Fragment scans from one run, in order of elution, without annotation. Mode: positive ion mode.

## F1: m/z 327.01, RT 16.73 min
Peak m/z   RA
---------------------
251.001    22
174.993    55
98.985     100

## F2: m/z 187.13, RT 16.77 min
Peak m/z   RA
---------------------
187.127    58
181.030    5
163.019    3
104.993    100
88.022     45
83.086     6

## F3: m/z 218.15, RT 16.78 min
Peak m/z   RA
---------------------
218.151    100
203.144    4
201.125    12
201.110    4
200.141    23
183.114    4
174.085    3
173.082    19
155.118    4
155.071    12
147.113    96
147.066    3
130.087    33
129.103    93
129.055    14
111.045    9
101.108    11
85.029     4
84.082     40

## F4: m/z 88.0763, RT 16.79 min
Peak m/z   RA
---------------------
88.077     100
72.082     11
72.045     6
71.069     1
70.066     22

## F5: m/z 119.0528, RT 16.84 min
Peak m/z   RA
---------------------
119.053    100
102.092    11
74.061     3
70.066     3
63.027     67
61.012     4
59.074     11
58.066     12
57.035     47
56.051     15

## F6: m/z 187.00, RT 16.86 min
Peak m/z   RA
---------------------
181.029    10
163.019    9
104.993    100
88.022     50
83.087     7

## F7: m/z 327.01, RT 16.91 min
Peak m/z   RA
---------------------
327.008    3
251.001    24
174.993    53
98.985     100

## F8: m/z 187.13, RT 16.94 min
Peak m/z   RA
---------------------
187.127    70
181.029    7
163.019    5
142.069    4
104.993    100
88.022     55
83.086     6

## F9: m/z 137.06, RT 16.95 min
Peak m/z   RA
---------------------
137.064    100
119.053    34
75.045     3
63.027     41
57.035     21

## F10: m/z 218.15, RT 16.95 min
Peak m/z   RA
---------------------
218.151    100
201.125    13
201.110    4
200.140    20
174.086    3
173.082    24
172.953    3
156.987    3
155.071    16
148.117    3
147.113    75
147.066    5
130.087    29
129.103    74
129.055    13
111.045    13
101.108    10
101.061    4
89.061     3
88.022     3
85.029     6
84.082     39

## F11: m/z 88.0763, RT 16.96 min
Peak m/z   RA
---------------------
88.077     100
72.082     15
72.045     7
71.070     1
70.066     24

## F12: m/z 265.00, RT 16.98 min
Peak m/z   RA
---------------------
256.004    34
241.988    100
223.978    42
104.994    3

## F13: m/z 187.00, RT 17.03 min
Peak m/z   RA
---------------------
181.029    11
163.019    10
142.069    5
104.993    100
88.022     63
83.086     9

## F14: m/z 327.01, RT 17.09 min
Peak m/z   RA
---------------------
251.001    23
174.993    53
98.985     100

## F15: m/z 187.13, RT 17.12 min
Peak m/z   RA
---------------------
187.127    83
181.029    5
163.018    6
142.069    3
104.993    100
88.022     61
83.087     8

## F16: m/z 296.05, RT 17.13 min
Peak m/z   RA
---------------------
269.036    8
250.988    17
240.083    45
184.020    100
164.921    4
88.077     14
59.050     3

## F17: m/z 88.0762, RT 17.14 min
Peak m/z   RA
---------------------
88.077     100
72.082     14
72.045     7
70.066     24

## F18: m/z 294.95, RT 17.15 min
Peak m/z   RA
---------------------
294.952    100
269.034    4
263.940    3
250.988    6
240.082    14
220.027    3
203.092    3
184.020    26
178.969    3
101.060    4
70.882     2
60.952     3
59.008     3

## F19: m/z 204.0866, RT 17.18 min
Peak m/z   RA
---------------------
204.087    100
186.077    1
164.921    2
158.082    32
149.024    7
114.056    16
106.051    2
103.040    4
102.056    3
70.066     6

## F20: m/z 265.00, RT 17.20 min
Peak m/z   RA
---------------------
256.004    31
241.988    100
223.978    40
166.917    3
164.921    6
142.939    3

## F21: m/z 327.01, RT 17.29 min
Peak m/z   RA
---------------------
251.001    22
206.057    5
174.993    54
98.985     100

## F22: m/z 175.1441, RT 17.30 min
Peak m/z   RA
---------------------
175.145    100
158.118    4
132.066    11
132.037    4
130.123    14
130.087    98
130.033    5
118.087    8
114.056    4
98.985     5
88.040     9
88.022     6
84.082     61

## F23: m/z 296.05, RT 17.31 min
Peak m/z   RA
---------------------
269.036    17
250.989    17
240.082    45
213.096    4
184.020    100
164.922    4
88.077     13

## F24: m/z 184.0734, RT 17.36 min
Peak m/z   RA
---------------------
184.074    100
125.000    11
86.097     21
60.082     5

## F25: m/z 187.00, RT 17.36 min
Peak m/z   RA
---------------------
181.030    14
163.019    18
142.069    5
104.993    100
88.023     82
84.082     4
83.087     10

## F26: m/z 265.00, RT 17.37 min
Peak m/z   RA
---------------------
256.004    34
241.988    100
223.978    41

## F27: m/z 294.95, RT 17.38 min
Peak m/z   RA
---------------------
294.953    100
269.035    3
250.989    4
240.082    10
203.092    2
184.020    19
166.970    2
157.050    4
116.994    2
101.060    2
81.953     2

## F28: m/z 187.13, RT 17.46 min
Peak m/z   RA
---------------------
187.127    100
181.030    7
163.019    8
142.069    7
105.049    4
104.993    93
88.023     80
83.087     10

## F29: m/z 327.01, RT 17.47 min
Peak m/z   RA
---------------------
327.009    4
251.001    21
174.993    50
98.985     100

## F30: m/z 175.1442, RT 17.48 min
Peak m/z   RA
---------------------
175.145    100
158.119    3
131.091    4
130.123    15
130.087    99
84.082     63

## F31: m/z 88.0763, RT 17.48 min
Peak m/z   RA
---------------------
88.077     100
72.082     22
72.045     9
70.066     23

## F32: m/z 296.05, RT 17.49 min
Peak m/z   RA
---------------------
269.036    8
250.988    30
240.082    55
212.854    6
184.020    100
179.050    4
88.077     20

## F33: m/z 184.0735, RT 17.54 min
Peak m/z   RA
---------------------
184.074    100
125.001    10
86.097     21
60.082     4

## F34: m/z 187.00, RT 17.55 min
Peak m/z   RA
---------------------
181.029    17
163.019    20
142.069    5
105.049    4
104.993    100
88.023     83
83.086     12

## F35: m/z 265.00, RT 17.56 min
Peak m/z   RA
---------------------
256.004    35
241.988    100
223.978    41

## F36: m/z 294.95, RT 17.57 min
Peak m/z   RA
---------------------
294.953    100
240.083    13
203.093    3
184.020    15
181.122    2
157.050    4

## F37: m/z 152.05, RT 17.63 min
Peak m/z   RA
---------------------
152.048    100
127.032    1
89.061     2
59.074     16
59.050     1
58.066     11

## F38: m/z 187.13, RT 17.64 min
Peak m/z   RA
---------------------
187.127    100
181.029    8
163.019    6
142.069    5
104.993    81
88.022     74
83.086     9

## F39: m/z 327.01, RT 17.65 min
Peak m/z   RA
---------------------
327.008    4
251.001    20
174.993    51
98.985     100

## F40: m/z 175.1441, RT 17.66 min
Peak m/z   RA
---------------------
175.145    100
131.090    4
130.123    14
130.087    96
118.087    3
84.082     60

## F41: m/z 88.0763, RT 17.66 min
Peak m/z   RA
---------------------
88.077     100
72.082     23
72.045     7
70.066     23

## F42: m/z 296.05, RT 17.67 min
Peak m/z   RA
---------------------
269.036    16
268.277    5
250.988    24
240.083    54
237.886    4
184.020    100
91.897     4
88.077     24
86.964     3
85.873     4
73.876     3
71.917     4
59.022     3

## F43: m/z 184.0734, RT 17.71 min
Peak m/z   RA
---------------------
184.074    100
125.000    12
120.979    1
86.097     20
60.082     4

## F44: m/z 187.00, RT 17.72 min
Peak m/z   RA
---------------------
181.029    21
163.019    21
142.069    5
104.993    99
88.022     100
83.086     11

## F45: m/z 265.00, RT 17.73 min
Peak m/z   RA
---------------------
256.004    33
241.988    100
223.978    41

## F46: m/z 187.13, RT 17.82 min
Peak m/z   RA
---------------------
187.127    100
181.029    9
163.018    9
142.069    5
104.993    78
88.022     71
83.086     8

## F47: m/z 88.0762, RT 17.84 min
Peak m/z   RA
---------------------
88.077     100
72.082     21
72.045     8
71.069     1
70.066     24

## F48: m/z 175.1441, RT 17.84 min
Peak m/z   RA
---------------------
175.145    100
158.118    5
132.066    6
132.037    5
131.091    3
130.123    16
130.087    88
130.032    4
118.087    10
98.985     3
88.022     6
84.082     65
72.082     3

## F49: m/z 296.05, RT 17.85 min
Peak m/z   RA
---------------------
269.035    22
264.716    4
260.024    4
250.988    24
240.082    54
206.095    5
198.107    4
189.058    4
184.020    100
128.954    4
88.077     17
59.011     3

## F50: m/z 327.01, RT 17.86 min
Peak m/z   RA
---------------------
251.001    21
174.993    53
98.985     100

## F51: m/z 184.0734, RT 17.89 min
Peak m/z   RA
---------------------
184.074    100
125.000    12
86.097     20
60.082     4

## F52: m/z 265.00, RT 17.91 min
Peak m/z   RA
---------------------
256.004    28
241.988    100
223.978    46

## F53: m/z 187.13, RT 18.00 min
Peak m/z   RA
---------------------
187.127    100
181.029    8
163.018    9
142.069    3
105.049    3
104.993    68
88.023     71
83.086     8

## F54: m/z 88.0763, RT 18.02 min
Peak m/z   RA
---------------------
88.077     100
72.082     23
72.045     7
71.069     1
70.066     24

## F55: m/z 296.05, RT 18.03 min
Peak m/z   RA
---------------------
269.035    8
250.989    24
240.082    47
208.860    3
184.020    100
129.090    4
88.077     19
61.990     4

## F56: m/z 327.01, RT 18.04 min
Peak m/z   RA
---------------------
251.001    22
174.993    55
98.985     100

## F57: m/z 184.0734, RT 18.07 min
Peak m/z   RA
---------------------
184.074    100
125.000    12
87.101     1
86.097     22
60.082     5

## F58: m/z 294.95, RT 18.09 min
Peak m/z   RA
---------------------
294.953    100
269.035    3
252.964    2
250.988    9
248.993    12
240.083    9
230.982    4
208.907    2
203.092    3
184.020    11
157.050    8
149.942    2
132.838    2
83.101     2
64.092     1

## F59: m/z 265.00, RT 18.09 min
Peak m/z   RA
---------------------
256.004    33
241.988    100
223.978    44

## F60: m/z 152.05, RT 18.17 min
Peak m/z   RA
---------------------
152.048    100
134.061    1
129.934    1
104.077    1
89.061     3
59.074     18
59.050     1
58.066     12

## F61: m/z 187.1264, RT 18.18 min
Peak m/z   RA
---------------------
187.127    100
181.029    11
163.019    8
142.069    6
104.993    61
88.022     85
83.086     12

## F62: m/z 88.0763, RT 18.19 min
Peak m/z   RA
---------------------
88.077     100
72.082     22
72.045     8
70.066     23

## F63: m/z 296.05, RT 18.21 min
Peak m/z   RA
---------------------
269.036    17
262.152    4
250.989    28
240.082    63
184.020    100
88.076     18
82.976     4
73.065     4

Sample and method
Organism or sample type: Avena barbata
Instrument: Q Exactive
Preparation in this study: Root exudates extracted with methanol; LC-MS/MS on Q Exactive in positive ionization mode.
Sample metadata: material: root exudate; extract: methanol; setting: hydroponic culture; method: positive mode, MS/MS, Q Exactive; time: 9 weeks
Study: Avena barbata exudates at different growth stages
